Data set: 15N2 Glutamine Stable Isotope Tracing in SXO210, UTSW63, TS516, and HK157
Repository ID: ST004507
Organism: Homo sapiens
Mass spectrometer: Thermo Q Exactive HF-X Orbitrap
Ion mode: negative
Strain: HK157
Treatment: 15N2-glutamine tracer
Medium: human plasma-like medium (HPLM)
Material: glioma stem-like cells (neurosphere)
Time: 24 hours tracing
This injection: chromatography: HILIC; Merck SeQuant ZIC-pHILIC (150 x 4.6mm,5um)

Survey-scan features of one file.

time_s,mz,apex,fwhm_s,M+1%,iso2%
290,251.078,2.7e5,9,12,-
290,244.059,1.1e5,8,-,-
290,526.165,5.1e4,8,-,-
290,231.054,4.4e4,26,-,-
290,145.050,4.1e4,26,-,-
291,72.993,5.8e5,5,-,-
291,128.010,3.6e5,113,-,-
291,243.062,1.6e5,8,-,-
291,228.932,5.3e4,47,-,-
291,139.051,5.3e4,9,-,-
291,110.025,4.3e4,57,-,-
292,112.040,1.0e5,9,-,-
292,330.902,3.7e4,75,-,-
292,342.825,3.3e4,74,-,-
294,162.960,8.0e4,75,-,-
294,109.040,3.6e4,83,-,-
295,84.951,2.0e5,8,-,-
295,120.038,8.5e4,21,-,-
295,168.977,4.5e4,47,-,-
295,254.932,3.4e4,15,-,-
295,99.045,3.4e4,39,-,-
296,178.934,5.9e4,79,-,-
296,271.105,4.1e4,55,-,-
297,135.031,2.5e5,11,-,-
297,110.976,2.2e5,9,-,-
297,167.931,6.8e4,9,-,-
297,73.041,3.7e4,22,-,-
297,157.013,3.3e4,6,-,-
298,204.913,2.8e5,99,-,-
298,326.851,5.7e4,55,-,-
298,165.077,5.3e4,9,-,-
301,251.029,5.3e4,26,-,-
301,101.042,4.7e4,68,-,-
301,101.080,4.6e4,31,-,-
301,94.998,3.9e4,27,-,-
301,213.186,3.3e4,43,-,-
302,270.935,1.1e5,125,-,-
302,122.022,7.0e4,56,-,-
303,114.980,4.9e4,91,-,-
303,137.012,3.2e4,40,-,-
304,168.994,8.6e4,52,-,-
305,220.887,2.4e5,93,-,-
305,230.045,1.9e5,97,-,-
305,180.952,1.1e5,64,-,-
305,326.909,8.1e4,62,-,-
305,384.986,7.4e4,16,-,-
305,358.857,5.9e4,26,-,-
305,231.052,4.6e4,33,-,-
305,118.918,4.4e4,33,-,-
305,136.045,4.2e4,22,-,-
305,290.161,4.0e4,7,-,-
305,392.880,3.8e4,23,-,-
307,286.916,2.2e5,70,-,-
307,244.905,1.1e5,81,-,-
307,384.959,1.1e5,18,-,-
307,236.861,5.5e4,80,-,-
307,278.903,4.7e4,47,-,-
307,185.014,3.2e4,46,-,-
308,238.910,8.2e4,57,-,-
308,229.054,6.0e4,18,-,-
308,408.854,4.9e4,43,-,-
308,310.935,3.7e4,55,-,-
309,384.833,1.1e5,28,-,-
309,224.863,6.9e4,26,-,-
309,194.939,5.3e4,14,-,-
309,344.875,3.7e4,62,-,-
309,179.014,3.7e4,73,-,-
310,115.040,3.9e5,15,-,-
310,116.972,2.3e5,86,-,-
310,239.113,5.5e4,9,-,-
310,169.001,3.8e4,57,-,-
310,205.083,3.6e4,6,-,-
311,118.969,8.6e4,69,-,-
311,130.087,3.4e4,36,-,-
311,264.031,3.3e4,34,-,-
312,169.002,3.2e4,12,-,-
314,141.048,1.0e5,13,-,-
314,342.882,9.5e4,48,-,-
314,262.929,3.2e4,31,-,-
315,112.040,3.4e4,21,-,-
315,360.849,3.3e4,61,-,-
316,229.042,1.1e5,19,-,-
316,172.098,6.4e4,8,-,-
316,169.011,4.8e4,9,-,-
317,220.990,3.8e4,49,-,-
317,206.967,3.3e4,5,-,-
318,302.890,1.9e5,66,-,-
318,140.985,9.0e4,15,-,-
318,270.942,8.3e4,50,-,-
318,222.885,4.8e4,7,-,-
319,220.944,3.7e5,78,-,-
319,254.961,1.5e5,98,-,-
319,226.083,9.5e4,9,-,-
319,248.057,7.6e4,71,-,-
321,204.970,2.5e5,71,-,-
321,352.938,4.6e4,60,-,-
322,236.918,1.9e5,63,-,-
322,222.937,5.0e4,45,-,-
322,119.059,4.6e4,19,-,-
322,313.150,3.3e4,6,-,-
323,110.036,6.0e5,5,5,-
323,158.970,6.7e4,62,-,-
323,119.011,5.6e4,36,-,-
324,408.912,4.5e4,32,-,-
324,390.894,3.4e4,49,-,-
325,110.036,6.0e5,6,5,-
325,229.111,1.1e5,12,-,-
325,135.045,3.4e4,68,-,-
327,163.072,1.3e5,7,-,-
327,318.864,8.8e4,60,-,-
327,223.093,8.5e4,7,-,-
327,424.886,5.7e4,50,-,-
327,199.049,5.7e4,7,-,-
327,506.888,4.1e4,28,-,-
327,226.068,3.4e4,6,-,-
327,304.888,3.4e4,52,-,-
327,203.040,3.3e4,6,-,-
327,199.134,3.2e4,7,-,-
328,384.893,1.4e5,49,-,-
328,132.946,5.1e4,70,-,-
328,440.860,4.6e4,42,-,-
328,482.870,4.5e4,37,-,-
329,228.983,1.2e5,22,-,-
329,374.920,4.8e4,35,-,-
329,88.048,3.2e4,21,-,-
330,140.986,1.6e5,7,-,-
330,400.867,8.8e4,41,-,-
330,384.959,7.9e4,8,-,-
330,334.895,7.2e4,46,-,-
330,132.012,5.7e4,7,-,-
330,147.045,5.5e4,9,-,-
330,314.928,3.5e4,47,-,-
330,564.873,3.5e4,29,-,-
331,302.947,2.0e5,52,-,-
331,178.051,1.2e5,7,-,-
331,286.973,1.2e5,49,-,-
331,173.082,5.0e4,19,-,-
331,214.015,3.3e4,5,-,-
332,246.074,2.5e5,9,14,-
332,249.049,1.5e5,8,-,-
332,204.064,6.6e4,7,-,-
332,222.030,4.3e4,9,-,-
332,265.023,3.4e4,8,-,-
332,264.953,3.3e4,41,-,-
334,109.004,6.2e5,23,-,-
334,181.015,1.1e5,12,-,-
334,262.049,6.8e4,9,-,-
334,368.976,5.6e4,37,-,-
334,141.007,3.9e4,26,-,-
334,368.912,3.7e4,33,-,-
334,320.919,3.6e4,34,-,-
335,368.919,1.2e5,49,-,-
335,466.896,7.3e4,40,-,-
335,416.899,5.1e4,33,-,-
336,229.055,4.9e4,28,-,-
336,101.080,3.6e4,9,-,-
336,238.916,3.3e4,34,-,-
336,116.080,3.2e4,7,-,-
337,213.186,3.7e4,62,-,-
338,224.863,6.1e4,30,-,-
338,320.913,4.8e4,30,-,-
338,86.025,3.4e4,22,-,-
338,176.093,3.1e4,7,-,-
339,212.090,2.2e5,9,-,-
339,276.943,4.5e4,67,-,-
339,269.067,4.4e4,7,-,-
341,131.084,3.8e5,8,-,-
341,267.073,1.3e5,10,-,-
341,215.065,6.7e4,12,-,-
341,228.064,5.8e4,7,-,-
341,352.945,5.4e4,39,-,-
341,194.940,4.6e4,37,-,-
341,548.899,3.9e4,28,-,-
341,141.025,3.1e4,20,-,-
342,266.089,1.2e5,10,-,-
342,289.102,5.1e4,9,-,-
342,213.087,4.7e4,7,-,-
343,87.045,6.2e5,56,-,-
343,246.981,3.0e5,46,-,-
343,168.985,1.0e5,19,-,-
343,196.983,8.4e4,53,-,-
343,229.042,7.4e4,14,-,-
343,156.998,4.8e4,12,-,-
343,294.903,3.3e4,62,-,-
344,218.103,4.8e5,7,9,-
344,318.921,1.8e5,45,-,-
344,360.932,1.6e5,34,-,-
344,328.984,1.4e5,33,-,-
344,482.927,6.8e4,25,-,-
344,300.106,4.7e4,6,-,-
344,458.909,4.2e4,36,-,-
345,110.036,6.4e5,4,-,-
345,384.951,1.1e5,34,-,-
345,426.961,9.1e4,29,-,-
345,376.906,5.7e4,32,-,-
345,564.931,3.3e4,21,-,-
346,156.954,4.7e4,60,-,-
346,87.047,3.4e4,16,-,-
348,450.922,6.0e4,33,-,-
348,345.015,5.5e4,29,-,-
348,248.939,3.6e4,21,-,-
348,524.938,3.4e4,13,-,-
349,162.940,4.8e5,5,-,-
349,130.051,1.7e5,8,-,-
349,166.018,1.1e5,7,-,-
350,157.994,1.1e5,85,-,-
350,141.012,1.0e5,6,-,-
350,126.905,4.5e4,13,-,-
350,371.893,3.3e4,12,-,-
351,363.907,9.8e4,15,-,-
351,119.011,6.3e4,53,-,-
351,115.003,4.7e4,22,-,-
351,135.921,3.7e4,27,-,-
352,168.949,1.1e5,13,-,-
352,403.899,4.5e4,11,-,-
352,289.948,4.0e4,13,-,-
353,265.929,1.5e5,13,-,-
353,168.986,1.3e5,5,-,-
353,141.025,8.0e4,6,-,-
353,169.001,5.9e4,7,-,-
353,363.964,4.6e4,13,-,-
353,239.893,3.6e4,16,-,-
353,448.884,3.4e4,7,-,-
353,324.870,3.4e4,7,-,-
353,385.012,3.2e4,7,-,-
355,209.949,9.1e4,5,-,-
355,366.881,8.0e4,8,-,-
355,249.955,7.9e4,12,-,-
355,147.963,7.7e4,8,-,-
355,219.977,6.7e4,8,-,-
355,331.959,6.7e4,13,-,-
355,350.907,6.6e4,9,-,-
355,384.960,5.7e4,11,-,-
355,231.943,5.6e4,6,-,-
355,186.958,5.1e4,5,-,-
355,209.977,4.9e4,9,-,-
355,222.952,4.9e4,6,-,-
355,166.016,4.0e4,21,-,-
355,369.913,3.2e4,6,-,-
356,148.970,1.1e5,8,-,-
356,157.970,7.4e4,15,-,-
356,164.938,7.4e4,9,-,-
356,284.878,5.7e4,8,-,-
356,268.904,5.6e4,7,-,-
356,334.933,4.9e4,7,-,-
356,273.076,4.8e4,12,-,-
356,223.919,4.7e4,14,-,-
356,204.000,3.9e4,11,-,-
356,314.025,3.6e4,7,-,-
356,382.855,3.5e4,6,-,-
356,366.938,3.5e4,5,-,-
356,305.865,3.3e4,19,-,-
357,103.040,1.9e5,8,-,-
357,347.932,1.2e5,15,-,-
357,146.969,8.8e4,9,-,-
357,321.896,8.6e4,13,-,-
357,183.984,5.0e4,11,-,-
357,337.870,3.2e4,12,-,-
358,143.991,5.6e5,25,-,-
358,72.993,5.0e5,9,-,-
358,101.981,1.3e5,27,-,-
358,159.965,9.9e4,18,-,-
358,141.020,8.9e4,30,-,-
358,305.922,8.1e4,14,-,-
358,281.903,7.7e4,13,-,-
358,429.935,4.7e4,13,-,-
358,445.909,4.4e4,11,-,-
358,156.998,3.8e4,19,-,-
358,379.880,3.4e4,15,-,-
358,387.925,3.2e4,20,-,-
358,485.845,3.1e4,11,-,-
359,156.963,1.3e5,13,-,-
359,141.005,6.7e4,8,-,-
359,141.027,6.1e4,13,-,-
359,169.003,3.9e4,9,-,-
360,168.994,5.1e4,35,-,-
360,384.986,4.3e4,69,-,-
360,326.909,3.3e4,11,-,-
362,143.021,8.7e4,85,-,-
362,264.953,3.7e4,9,-,-
362,424.886,3.3e4,30,-,-
363,125.025,4.5e4,22,-,-
363,137.024,4.0e4,33,-,-
363,522.862,3.2e4,6,-,-
364,302.890,1.2e5,36,-,-
364,502.947,3.7e4,30,-,-
364,141.030,3.3e4,7,-,-
364,338.998,3.2e4,12,-,-
365,318.864,5.4e4,44,-,-
365,390.894,3.3e4,32,-,-
366,286.973,1.0e5,42,-,-
366,225.064,6.6e4,11,-,-
366,362.930,4.1e4,33,-,-
366,301.059,3.4e4,12,-,-
366,358.857,3.2e4,23,-,-
368,203.082,4.9e5,11,13,-
368,141.047,1.8e5,20,-,-
368,368.919,1.0e5,34,-,-
368,241.038,4.3e4,9,-,-
368,336.971,3.6e4,39,-,-
368,532.925,3.5e4,11,-,-
368,307.067,3.5e4,6,-,-
369,143.071,1.2e5,230,-,-
369,160.061,8.8e4,7,-,-
369,285.085,6.4e4,9,-,-
369,323.042,5.1e4,11,-,-
370,201.038,3.4e5,6,-,-
370,187.001,1.9e5,8,-,-
370,174.002,1.7e5,7,-,-
370,129.017,1.4e5,7,-,-
370,211.020,1.1e5,8,-,-
370,384.893,9.5e4,36,-,-
370,247.013,9.4e4,8,-,-
370,208.983,7.4e4,7,-,-
370,253.030,7.0e4,6,-,-
370,146.983,6.8e4,5,-,-
370,133.031,6.5e4,6,-,-
370,226.994,6.0e4,8,-,-
370,275.012,5.9e4,8,-,-
370,157.012,5.7e4,7,-,-
370,117.056,5.6e4,30,-,-
370,292.965,4.8e4,8,-,-
370,269.004,3.7e4,7,-,-
370,189.057,3.6e4,8,-,-
370,313.039,3.5e4,6,-,-
370,357.015,3.2e4,8,-,-
371,148.043,1.8e5,8,-,-
371,290.986,9.8e4,9,-,-
371,217.011,8.7e4,6,-,-
371,115.021,8.4e4,7,-,-
371,193.009,7.3e4,6,-,-
371,374.969,6.8e4,7,-,-
371,320.997,6.7e4,33,-,-
371,233.021,6.1e4,9,-,-
371,189.976,4.9e4,6,-,-
371,270.975,4.8e4,5,-,-
371,306.960,4.8e4,5,-,-
371,190.994,4.5e4,7,-,-
371,390.943,4.2e4,5,-,-
371,335.033,4.1e4,6,-,-
372,105.019,7.5e4,6,-,-
372,231.036,3.8e4,8,-,-
372,293.023,3.3e4,6,-,-
373,224.861,6.8e4,20,-,-
373,236.861,4.2e4,41,-,-
373,352.945,4.1e4,33,-,-
375,416.898,7.0e4,39,-,-
375,156.998,4.7e4,11,-,-
375,112.004,3.8e4,9,-,-
376,498.902,6.1e4,29,-,-
377,201.025,6.3e5,37,-,-
377,181.009,2.8e5,76,-,-
377,360.932,2.2e5,39,-,-
377,278.929,2.1e5,42,-,-
377,426.961,1.4e5,41,-,-
377,334.895,7.8e4,23,-,-
377,580.904,4.9e4,20,-,-
377,384.956,4.0e4,9,-,-
377,354.972,3.6e4,26,-,-
377,463.010,3.4e4,13,-,-
378,141.048,1.9e5,14,-,-
378,400.924,1.2e5,40,-,-
378,384.951,1.0e5,42,-,-
378,203.023,9.8e4,15,-,-
378,368.976,6.2e4,32,-,-
378,146.046,5.6e4,8,-,-
378,132.982,4.5e4,71,-,-
378,374.920,4.2e4,18,-,-
378,548.957,3.5e4,60,-,-
379,318.921,1.8e5,42,-,-
379,119.059,5.8e4,53,-,-
379,157.027,4.6e4,30,-,-
379,280.927,3.7e4,36,-,-
379,119.037,3.3e4,14,-,-
380,302.947,1.8e5,42,-,-
380,169.030,9.4e4,25,-,-
380,450.922,5.2e4,25,-,-
380,548.899,5.0e4,27,-,-
380,168.994,4.6e4,39,-,-
380,142.996,4.0e4,20,-,-
380,342.883,3.1e4,30,-,-
382,262.955,4.6e5,71,-,-
382,141.008,4.0e4,30,-,-
382,338.998,4.0e4,19,-,-
383,458.909,6.3e4,35,-,-
383,540.912,6.2e4,22,-,-
383,254.968,3.2e4,22,-,-
384,307.112,1.1e5,9,-,-
384,482.927,9.1e4,32,-,-
384,410.987,9.0e4,35,-,-
384,376.906,6.2e4,42,-,-
384,381.009,6.2e4,34,-,-
384,105.019,5.7e4,16,-,-
384,256.995,4.2e4,29,-,-
384,564.873,3.7e4,42,-,-
385,344.958,2.8e5,67,-,-
385,263.012,1.3e5,42,-,-
385,360.989,1.3e5,36,-,-
385,442.935,1.3e5,36,-,-
385,152.002,8.8e4,7,-,-
